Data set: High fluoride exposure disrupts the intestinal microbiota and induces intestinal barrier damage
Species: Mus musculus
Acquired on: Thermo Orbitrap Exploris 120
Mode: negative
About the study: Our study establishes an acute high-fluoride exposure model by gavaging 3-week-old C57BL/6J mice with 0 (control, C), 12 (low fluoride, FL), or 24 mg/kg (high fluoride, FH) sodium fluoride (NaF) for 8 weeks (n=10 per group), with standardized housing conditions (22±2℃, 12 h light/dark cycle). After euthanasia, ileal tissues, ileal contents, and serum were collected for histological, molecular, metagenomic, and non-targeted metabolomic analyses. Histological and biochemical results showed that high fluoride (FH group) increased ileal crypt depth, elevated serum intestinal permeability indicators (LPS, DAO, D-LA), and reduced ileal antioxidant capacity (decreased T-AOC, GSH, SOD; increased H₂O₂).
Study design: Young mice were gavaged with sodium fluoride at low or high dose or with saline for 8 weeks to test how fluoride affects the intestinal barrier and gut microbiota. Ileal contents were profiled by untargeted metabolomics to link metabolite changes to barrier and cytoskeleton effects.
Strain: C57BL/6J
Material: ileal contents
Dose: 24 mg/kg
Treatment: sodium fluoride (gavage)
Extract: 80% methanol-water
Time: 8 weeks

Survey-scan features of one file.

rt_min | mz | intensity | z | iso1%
7.31 | 728.6389 | 7.2e5 | - | -
7.31 | 689.5211 | 6.5e5 | 1 | 41
7.31 | 418.0709 | 6.5e5 | - | -
7.31 | 100.9271 | 5.6e5 | - | -
7.31 | 888.6767 | 5.4e5 | 1 | 55
7.31 | 557.2987 | 5.0e5 | 1 | 51
7.31 | 493.2931 | 4.4e5 | - | -
7.31 | 316.9473 | 4.2e5 | - | -
7.31 | 802.5616 | 4.2e5 | - | -
7.31 | 409.2240 | 3.9e5 | - | -
7.31 | 630.4768 | 3.9e5 | - | -
7.32 | 118.9267 | 2.8e6 | - | -
7.32 | 476.2775 | 2.3e6 | 1 | 23
7.32 | 452.2773 | 2.2e6 | - | -
7.32 | 165.0190 | 1.7e6 | - | -
7.32 | 99.9257 | 1.7e6 | - | -
7.32 | 442.1655 | 1.6e6 | - | -
7.32 | 890.6921 | 1.3e6 | 1 | 52
7.32 | 574.4520 | 8.8e5 | 1 | 32
7.32 | 916.6683 | 8.2e5 | 1 | 59
7.32 | 738.5057 | 8.1e5 | - | -
7.32 | 481.3523 | 7.0e5 | - | -
7.32 | 602.4820 | 6.7e5 | 1 | 45
7.32 | 100.9391 | 6.5e5 | - | -
7.32 | 690.5801 | 5.8e5 | 1 | 65
7.32 | 413.2359 | 4.1e5 | 1 | 42
7.32 | 396.8904 | 4.1e5 | - | -
7.32 | 507.2723 | 2.5e6 | 1 | 28
7.32 | 776.5129 | 1.6e6 | 1 | 52
7.32 | 588.4658 | 1.5e6 | 1 | 34
7.32 | 479.2777 | 1.2e6 | 1 | 23
7.32 | 716.5948 | 7.8e5 | - | -
7.32 | 865.5013 | 7.8e5 | 1 | 64
7.32 | 584.5242 | 6.9e5 | 1 | 38
7.32 | 616.4627 | 6.8e5 | 1 | 42
7.32 | 637.4311 | 6.6e5 | 1 | 41
7.32 | 453.2661 | 6.4e5 | - | -
7.32 | 479.3186 | 6.2e5 | - | -
7.32 | 194.9055 | 6.2e5 | - | -
7.32 | 608.4846 | 5.5e5 | - | -
7.32 | 701.6109 | 5.3e5 | - | -
7.32 | 266.1508 | 5.2e5 | - | -
7.32 | 885.5492 | 5.1e5 | 1 | 84
7.32 | 616.4899 | 4.9e5 | - | -
7.32 | 486.2851 | 4.3e5 | - | -
7.32 | 144.0412 | 4.2e5 | - | -
7.32 | 369.2098 | 4.1e5 | - | -
7.32 | 293.1756 | 4.0e5 | - | -
7.33 | 374.1313 | 2.8e6 | 1 | 29
7.33 | 680.4446 | 7.7e5 | - | -
7.33 | 594.3948 | 1.8e6 | 1 | 54
7.33 | 215.0324 | 7.4e5 | - | -
7.33 | 84.9385 | 5.6e5 | - | -
7.33 | 454.3316 | 5.6e5 | 1 | 46
7.33 | 443.1681 | 5.0e5 | - | -
7.34 | 100.9292 | 1.1e6 | - | -
7.34 | 255.2326 | 6.2e5 | 1 | 15
7.34 | 833.5176 | 4.5e5 | - | -
7.34 | 607.4209 | 2.7e6 | 1 | 41
7.34 | 416.0738 | 7.0e5 | - | -
7.34 | 736.5182 | 5.8e5 | - | -
7.35 | 100.9369 | 1.5e6 | - | -
7.35 | 100.9298 | 1.2e6 | - | -
7.35 | 597.3921 | 6.7e5 | 1 | 43
7.35 | 100.9072 | 4.1e5 | - | -
7.35 | 419.2559 | 4.1e5 | - | -
7.36 | 257.8561 | 6.4e5 | 1 | 21
7.36 | 328.9032 | 6.5e5 | - | -
7.37 | 260.9158 | 1.1e6 | - | -
7.37 | 262.9113 | 5.0e5 | - | -
7.38 | 403.1628 | 1.4e6 | 1 | 20
7.38 | 408.8461 | 1.1e6 | 1 | 9
7.38 | 292.8535 | 5.2e5 | - | -
7.39 | 551.0935 | 2.5e6 | 1 | 23
7.39 | 701.0194 | 1.0e6 | 1 | 32
7.39 | 555.0854 | 6.2e5 | 1 | 26
7.39 | 558.7724 | 4.8e5 | - | -
7.39 | 761.3278 | 4.5e5 | 1 | 38
7.39 | 136.8944 | 4.1e5 | - | -
7.39 | 104.9288 | 1.3e6 | - | -
7.39 | 332.8259 | 1.2e6 | - | -
7.39 | 330.8301 | 1.2e6 | - | -
7.39 | 699.0237 | 8.8e5 | 1 | 27
7.39 | 90.9334 | 6.8e5 | - | -
7.39 | 440.7816 | 6.8e5 | - | -
7.39 | 130.9394 | 5.7e5 | - | -
7.39 | 334.8220 | 5.3e5 | - | -
7.39 | 442.7792 | 4.8e5 | - | -
7.39 | 556.7769 | 4.5e5 | - | -
7.39 | 150.9161 | 4.5e5 | - | -
7.39 | 848.9502 | 4.1e5 | 1 | 44
7.40 | 102.9334 | 3.0e6 | - | -
7.40 | 638.7152 | 1.9e6 | 1 | 20
7.40 | 148.9387 | 1.5e6 | - | -
7.40 | 494.7779 | 1.2e6 | 1 | 14
7.40 | 636.7194 | 1.1e6 | 1 | 18
7.40 | 296.8692 | 7.1e5 | - | -
7.40 | 196.9216 | 6.8e5 | - | -
7.40 | 150.9341 | 6.3e5 | - | -
7.40 | 642.7080 | 6.3e5 | 1 | 22
